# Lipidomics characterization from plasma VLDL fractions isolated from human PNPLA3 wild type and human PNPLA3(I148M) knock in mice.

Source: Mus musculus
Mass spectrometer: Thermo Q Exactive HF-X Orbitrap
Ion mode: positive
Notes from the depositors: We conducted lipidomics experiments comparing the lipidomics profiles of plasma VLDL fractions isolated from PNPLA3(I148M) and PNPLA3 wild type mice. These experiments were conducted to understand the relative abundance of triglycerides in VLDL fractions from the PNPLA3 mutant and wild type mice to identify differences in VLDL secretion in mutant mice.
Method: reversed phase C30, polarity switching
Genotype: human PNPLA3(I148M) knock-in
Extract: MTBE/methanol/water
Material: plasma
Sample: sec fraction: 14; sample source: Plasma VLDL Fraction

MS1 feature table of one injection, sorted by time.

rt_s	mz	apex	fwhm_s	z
155	289.2372	2.0e5	9	-
155	355.2452	1.3e5	10	-
155	482.3244	1.2e5	9	-
155	283.2631	9.5e4	22	-
158	502.3740	1.3e5	12	-
159	228.0075	2.2e5	4	-
159	458.3475	1.6e5	11	1
159	414.3212	9.8e4	11	-
162	369.2611	1.0e5	14	-
163	316.2635	1.0e5	8	-
164	266.2841	1.9e5	13	-
164	275.2369	2.5e5	9	1
164	455.4208	1.1e5	11	-
164	338.3052	9.7e4	11	-
165	315.2294	4.3e5	10	1
165	310.2739	1.4e5	9	-
168	228.2322	3.5e5	10	1
168	291.2314	1.3e5	9	-
172	284.3310	3.5e5	11	1
174	820.5997	1.0e5	24	-
176	503.4785	3.6e5	9	1
176	733.5507	1.2e5	24	-
178	776.5736	1.9e5	67	1
179	405.2214	1.7e5	10	1
181	732.5473	3.0e5	46	-
183	619.4443	2.1e5	20	1
187	557.4458	3.6e5	14	-
187	311.2555	2.0e5	40	-
190	242.2842	2.2e5	9	-
192	485.4679	1.5e5	12	-
192	306.3001	9.6e4	41	-
192	312.3259	3.2e5	9	1
192	496.3402	1.0e5	12	-
196	487.3521	2.0e5	7	-
197	407.3365	1.3e5	13	-
200	425.3666	2.5e5	14	-
200	429.3188	1.1e5	14	-
200	720.5264	1.0e5	9	-
201	381.3404	1.5e5	13	-
201	371.3995	1.1e5	15	-
202	469.3138	3.3e5	11	1
202	363.3104	2.6e5	13	-
203	551.3815	4.3e5	9	1
203	652.4186	2.2e5	12	1
204	676.5005	1.6e5	10	1
205	242.2478	1.3e5	8	-
205	529.4372	1.2e5	11	-
208	632.4738	3.4e5	9	1
208	424.2640	1.1e5	10	-
209	297.2400	2.6e5	10	-
209	292.2844	9.7e4	10	-
210	405.2216	9.9e4	10	-
214	425.2874	2.2e5	30	-
214	270.2790	1.1e5	9	-
215	420.3323	2.0e5	25	1
219	439.3414	2.5e5	8	1
219	461.3240	1.5e5	7	-
220	352.2846	1.2e5	9	-
221	637.3057	3.4e5	10	1
221	395.3156	1.3e5	9	-
221	697.3630	1.1e5	9	-
223	339.2524	1.1e5	9	-
226	368.3159	1.0e5	14	-
236	402.3942	1.6e5	11	1
243	227.1869	1.0e5	215	-
255	407.2554	1.6e5	10	-
255	371.1013	1.4e5	21	-
256	299.2581	1.4e5	13	-
256	447.2483	1.3e5	8	-
256	425.2667	1.1e5	12	-
257	590.3936	1.0e5	13	-
258	256.2633	1.1e5	10	-
258	554.4629	1.2e5	14	-
258	634.4201	1.1e5	12	-
262	554.1764	2.4e5	20	1
263	848.6320	1.1e5	15	1
267	368.4251	1.9e5	38	-
268	804.6051	2.0e5	19	1
269	314.3416	3.2e5	9	1
271	382.3101	2.5e5	10	1
273	760.5785	3.7e5	17	1
274	430.3890	1.0e5	11	-
275	210.1603	9.6e4	245	-
278	374.3629	1.4e5	12	-
282	487.4836	1.1e5	10	-
283	586.4798	1.1e5	12	-
287	270.3153	1.9e5	7	-
291	256.0868	1.5e5	6	-
291	201.0083	1.2e5	7	-
294	542.4535	1.1e5	16	-
301	228.0075	2.5e5	4	-
303	325.2711	2.9e5	10	-
303	435.3678	1.4e5	10	-
303	457.3499	1.3e5	19	-
308	391.3416	2.6e5	11	1
308	346.0558	1.2e5	334	-
310	413.3238	1.0e5	12	-
312	369.2979	1.6e5	17	-
314	347.3156	1.3e5	12	-
330	774.5938	1.0e5	11	1
334	730.5674	1.6e5	12	-
339	459.3792	1.1e5	10	-
339	445.3998	1.1e5	11	-
340	431.3844	4.1e5	13	1
340	270.2426	3.0e5	12	-
340	271.2266	2.9e5	12	-
340	686.5413	2.8e5	11	1
340	266.1727	1.8e5	12	-
340	208.1695	1.8e5	12	-
340	269.2106	1.4e5	13	-
340	227.2117	1.3e5	12	-
340	424.2819	1.9e5	10	-
340	211.1690	1.3e5	16	-
344	642.5153	3.2e5	11	1
359	564.4474	1.1e5	7	-
365	367.2817	2.8e5	9	1
365	520.4210	1.4e5	7	-
368	628.1949	2.8e5	15	1
370	339.2868	2.6e5	9	-
370	340.3937	1.9e5	11	-
370	476.3949	1.3e5	9	-
373	422.3840	4.3e5	11	1
373	409.3119	2.1e5	14	-
373	266.1727	1.7e5	13	-
374	271.2266	2.5e5	12	-
374	459.3797	9.5e4	10	-
375	430.3640	3.7e5	12	1
375	405.3574	2.0e5	9	-
375	386.3262	1.5e5	12	-
375	287.2215	1.3e5	10	-
375	432.3876	9.5e4	14	-
375	445.4000	9.4e4	13	-
383	378.3579	1.7e5	12	-
389	488.3946	1.2e5	14	-
392	339.1390	1.2e5	96	-
392	493.3503	9.5e4	12	-
393	277.0693	1.6e5	19	-
393	270.1558	9.4e4	98	-
394	223.0699	2.1e5	7	-
395	746.5627	4.3e5	65	-
395	392.3132	1.6e5	65	-
395	902.3947	1.4e5	6	-
395	551.2409	9.6e4	12	-
395	540.4107	9.4e4	78	-
396	406.3291	4.2e5	111	-
396	517.2565	1.1e5	41	-
397	353.1547	1.0e5	64	-
397	393.2984	2.9e5	11	-
397	368.4250	1.3e5	27	-
398	310.3102	3.1e5	7	-
399	572.4641	1.1e5	66	-
399	398.3627	1.1e5	52	-
400	259.2056	1.1e5	35	-
400	226.0991	9.5e4	73	-
401	384.3471	3.5e5	102	-
401	448.3375	1.1e5	57	-
402	323.1825	1.1e5	142	-
404	522.5079	9.8e4	18	-
404	292.0142	9.4e4	92	-
404	483.4087	4.3e5	237	-
404	790.5895	2.8e5	50	-
404	747.5661	2.0e5	61	-
404	405.1254	9.7e4	23	-
405	542.4267	1.2e5	80	-
405	406.3527	1.1e5	82	-
405	291.2533	9.4e4	46	-
406	703.5401	2.5e5	232	1
406	452.3581	1.4e5	343	-
406	450.3790	9.8e4	42	-
406	353.3244	9.8e4	37	-
407	616.4902	1.1e5	56	-
407	529.3253	1.0e5	20	-
407	323.1457	9.4e4	126	-
408	612.5046	1.3e5	4	-
409	717.6124	1.8e5	62	-
409	338.2174	1.1e5	256	-
409	256.0869	9.6e4	58	-
410	420.3682	1.7e5	116	-
410	496.3855	1.2e5	60	-
410	339.3733	1.1e5	112	-
410	313.1167	9.5e4	29	-
411	454.2928	4.3e5	9	1
411	479.3483	2.1e5	13	-
411	803.5440	1.7e5	10	-
411	834.6155	1.6e5	51	-
411	450.3582	1.2e5	9	-
411	209.0809	1.1e5	5	-
411	308.2431	1.0e5	51	-
412	429.2404	2.5e5	10	-
412	436.3418	2.3e5	11	-
412	435.3220	1.3e5	26	-
412	224.7936	1.0e5	25	-
412	340.3321	9.8e4	4	-
413	791.5924	1.6e5	51	-
413	328.2845	1.3e5	84	-
413	568.4783	1.2e5	5	-
413	470.3508	1.2e5	49	-
417	310.3102	2.6e5	11	-
418	371.3155	3.5e5	7	1
418	388.3420	2.0e5	6	-
418	524.4524	1.2e5	7	-
418	421.3519	1.2e5	59	-
419	786.6854	1.3e5	44	-
419	254.1609	1.2e5	97	-
419	293.2698	1.0e5	16	-
419	224.7917	9.6e4	16	-
419	477.4781	9.3e4	20	-
420	350.2982	1.5e5	54	-
420	760.6971	1.5e5	33	-
420	266.1475	1.0e5	104	-
420	225.1960	9.3e4	14	-
422	266.1385	1.1e5	247	-
423	211.0927	1.1e5	23	-
424	480.4262	1.4e5	6	-
424	385.2926	1.0e5	42	-
424	249.1707	9.7e4	97	-
424	520.3333	9.4e4	10	-
427	408.3320	1.3e5	370	-
427	305.0289	9.7e4	21	-
427	228.1456	1.0e5	67	-
428	351.3297	1.8e5	413	-
428	436.3996	1.2e5	6	-
428	396.3470	1.1e5	4	-
429	457.3500	1.0e5	12	-
429	259.2056	9.7e4	19	-
429	293.2698	9.7e4	9	-
429	260.1353	9.6e4	35	-
430	740.7004	1.0e5	21	-
434	719.6090	1.2e5	21	-
434	279.1064	1.1e5	65	-
434	279.1813	1.1e5	83	-
436	392.3732	1.6e5	7	-
436	364.3053	1.2e5	57	-
436	876.7599	9.9e4	23	-
437	242.0348	4.3e5	4	-
437	261.0658	4.1e5	4	-
437	759.6732	1.9e5	43	-
437	666.6017	1.7e5	46	-
437	487.3608	1.6e5	31	-
437	726.6916	1.4e5	27	-
437	392.3367	1.2e5	77	-
438	290.2840	1.0e5	6	-
438	225.1961	9.6e4	19	-
439	256.2271	1.7e5	14	-
439	771.6721	9.6e4	13	-
440	716.6302	2.0e5	46	-
441	313.1619	9.8e4	27	-
441	270.1559	9.6e4	13	-
442	665.5971	3.3e5	46	-
442	725.6877	2.7e5	41	-
442	760.6671	2.5e5	47	-
442	761.6936	2.2e5	25	1
442	510.4027	1.1e5	42	-
442	292.0143	9.8e4	14	-
442	256.1541	9.6e4	32	-
443	679.6355	3.2e5	42	1
443	353.3025	1.8e5	5	-
443	875.7563	1.6e5	36	-
443	464.3949	1.0e5	58	-
443	378.3213	9.6e4	7	-
443	229.1047	9.4e4	13	-
443	740.7003	9.4e4	12	-
444	707.1694	9.4e4	7	-
445	386.3418	2.0e5	6	-
445	220.9346	1.2e5	31	-
446	769.7143	1.6e5	36	-
446	224.7900	9.4e4	95	-
447	455.2964	1.1e5	26	-
449	323.2190	9.7e4	79	-
449	706.6418	9.7e4	18	-
455	701.5477	1.1e5	23	-
457	429.3187	9.5e4	13	-
458	875.7564	1.5e5	48	-
458	701.6911	1.1e5	36	-
458	291.2722	1.0e5	132	-
458	227.2117	9.9e4	11	-
458	398.3629	9.6e4	16	-
458	365.1925	9.5e4	16	-
459	204.1595	1.1e5	59	-
459	240.1530	1.1e5	20	-
459	407.3338	1.4e5	127	-
459	478.4105	1.3e5	50	-
459	720.6530	1.2e5	40	-
459	378.3210	1.1e5	11	-
459	249.1463	9.5e4	15	-
460	719.6084	9.7e4	9	-
461	364.3571	3.9e5	8	1
462	424.8967	9.6e4	24	-
463	762.6928	1.0e5	28	-
463	201.1234	9.9e4	18	-
463	307.2489	9.6e4	59	-
464	492.4026	1.7e5	12	-
464	786.6858	1.2e5	42	-
464	305.0290	9.9e4	35	-
465	470.4208	2.2e5	12	-
465	675.6767	1.1e5	57	-
465	211.0927	1.1e5	12	-
465	739.7041	1.0e5	12	-
465	455.2962	9.6e4	10	-
467	475.3936	1.0e5	26	-
467	256.0869	1.1e5	4	-
468	245.1607	1.0e5	8	-
469	726.6925	1.0e5	15	-
470	760.6960	1.5e5	33	-
474	437.3608	1.8e5	67	-
474	226.0121	1.4e5	22	-
474	370.3317	9.7e4	10	-
478	364.3571	4.1e5	8	1
478	455.2963	9.4e4	35	-
479	287.1825	9.6e4	21	-
482	429.2403	1.1e5	19	-
486	423.3449	2.5e5	63	-
486	816.6411	1.3e5	4	-
489	772.6149	1.5e5	5	-
490	552.1971	1.1e5	4	-
490	270.1558	1.1e5	57	-
491	441.2977	1.8e5	56	-
491	404.3314	1.3e5	77	-
491	327.2016	1.2e5	88	-
492	202.1438	1.8e5	210	-
492	419.3153	1.5e5	88	-
493	333.1525	1.0e5	168	-
494	217.1196	9.5e4	12	-
495	361.3270	1.6e5	59	-
495	333.2397	9.4e4	20	-
496	728.5883	1.7e5	5	-
497	697.6578	1.3e5	25	-
498	226.0121	1.1e5	27	-
498	370.3316	1.0e5	44	-
499	378.3211	9.7e4	38	-
500	220.9346	9.6e4	44	-
501	684.5620	1.7e5	6	-
504	458.3396	1.1e5	60	-
505	510.4035	9.3e4	41	-
506	751.6331	4.1e5	18	1
506	223.0700	2.6e5	8	-
506	225.0654	1.2e5	14	-
506	479.3484	9.6e4	19	-
507	640.5362	2.1e5	7	-
507	732.6650	1.1e5	23	-
507	786.6856	1.1e5	10	-
512	335.2192	9.4e4	32	-
513	546.2855	1.0e5	11	-
513	709.6821	1.7e5	50	-
514	596.5094	2.0e5	7	-
515	319.0337	9.8e4	9	-
515	204.1239	9.5e4	43	-
518	776.2330	3.3e5	8	1
518	781.1884	9.9e4	4	-
520	552.4836	1.8e5	6	-
528	295.2492	9.5e4	6	-
529	508.4574	1.5e5	9	-
536	404.3313	1.1e5	93	-
536	381.3400	9.8e4	13	-
539	464.4311	1.1e5	6	-
541	512.3012	9.4e4	98	-
544	429.3187	9.3e4	72	-
547	295.2491	9.4e4	57	-
555	335.2191	9.9e4	52	-
556	689.5244	1.1e5	66	-
562	476.3067	1.1e5	120	-
562	240.1705	1.1e5	68	-
562	834.6152	9.9e4	89	-
562	340.3322	9.7e4	34	-
564	432.2383	9.4e4	58	-
565	335.2554	9.9e4	85	-
570	516.4262	1.1e5	6	-
573	253.1774	9.4e4	17	-
575	512.5041	1.7e5	52	-
575	381.3403	1.1e5	34	-
576	447.3451	1.5e5	72	-
577	626.2162	1.3e5	8	-
577	204.1240	1.0e5	57	-
578	293.2088	9.3e4	122	-
579	226.0121	1.0e5	15	-
579	256.0869	9.8e4	17	-
580	340.3573	1.1e5	4	-
582	240.1898	9.6e4	24	-
584	786.6326	2.3e5	9	1
585	546.2854	1.0e5	30	-
586	760.6672	1.1e5	45	-
587	220.9346	1.1e5	121	-
588	353.1931	9.4e4	21	-
590	378.3209	1.1e5	83	-
591	851.2526	2.0e5	6	-
592	850.2521	2.2e5	8	-
592	852.2512	1.7e5	7	1
601	323.1825	1.2e5	317	-
603	211.1440	9.4e4	114	-
607	295.2243	1.0e5	98	-
608	256.0869	1.0e5	39	-
609	226.0992	1.2e5	277	-
610	786.6322	2.8e5	9	1
613	307.1879	9.4e4	41	-
613	695.5489	9.6e4	27	-
615	209.1649	1.2e5	328	-
616	745.6573	4.1e5	48	1
616	675.6234	2.1e5	17	-
616	266.1475	1.1e5	279	-
620	639.5823	1.8e5	35	1
